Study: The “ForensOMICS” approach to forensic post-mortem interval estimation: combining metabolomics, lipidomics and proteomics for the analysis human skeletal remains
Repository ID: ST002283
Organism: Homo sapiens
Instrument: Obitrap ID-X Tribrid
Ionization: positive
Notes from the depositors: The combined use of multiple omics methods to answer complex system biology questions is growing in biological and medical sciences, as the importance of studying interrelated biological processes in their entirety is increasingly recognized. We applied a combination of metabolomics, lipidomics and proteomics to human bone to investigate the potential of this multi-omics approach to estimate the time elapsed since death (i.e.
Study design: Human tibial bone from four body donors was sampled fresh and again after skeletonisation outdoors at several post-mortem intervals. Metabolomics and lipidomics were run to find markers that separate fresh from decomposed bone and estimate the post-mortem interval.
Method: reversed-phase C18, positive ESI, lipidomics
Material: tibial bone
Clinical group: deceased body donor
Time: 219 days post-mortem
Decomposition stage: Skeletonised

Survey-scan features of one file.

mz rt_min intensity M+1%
806.675 5.97 7.1e5 60
672.559 5.97 6.4e5 59
1081.803 5.97 6.3e5 -
1140.821 5.97 5.6e5 -
598.491 5.97 5.2e5 -
1184.855 5.97 4.8e5 -
1097.799 5.97 3.6e5 -
1183.870 5.97 3.5e5 -
739.539 5.97 3.4e5 -
778.644 5.97 2.9e5 -
509.701 5.97 2.8e5 -
510.368 5.97 2.4e5 -
718.531 5.97 2.3e5 -
686.543 5.97 2.3e5 -
744.554 5.97 2.2e5 50
801.064 5.97 2.2e5 -
564.074 5.97 2.0e5 -
925.145 5.97 2.0e5 -
849.601 5.97 1.9e5 -
441.331 5.97 1.9e5 -
667.565 5.98 2.2e5 -
1138.813 5.99 2.7e5 76
734.524 6.01 9.9e5 -
921.693 6.01 3.7e5 -
1160.794 6.01 3.2e5 61
1157.854 6.01 3.2e5 50
683.503 6.01 2.1e5 -
793.568 6.01 2.0e5 -
1112.796 6.03 2.4e5 76
705.516 6.03 2.3e5 -
507.370 6.03 2.0e5 -
708.579 6.05 7.3e5 59
561.399 6.05 2.0e5 -
550.922 6.05 2.0e5 -
607.431 6.06 6.8e5 -
636.448 6.06 4.6e5 -
597.753 6.06 3.4e5 -
511.442 6.06 3.3e5 -
541.417 6.06 3.2e5 -
409.373 6.06 2.8e5 -
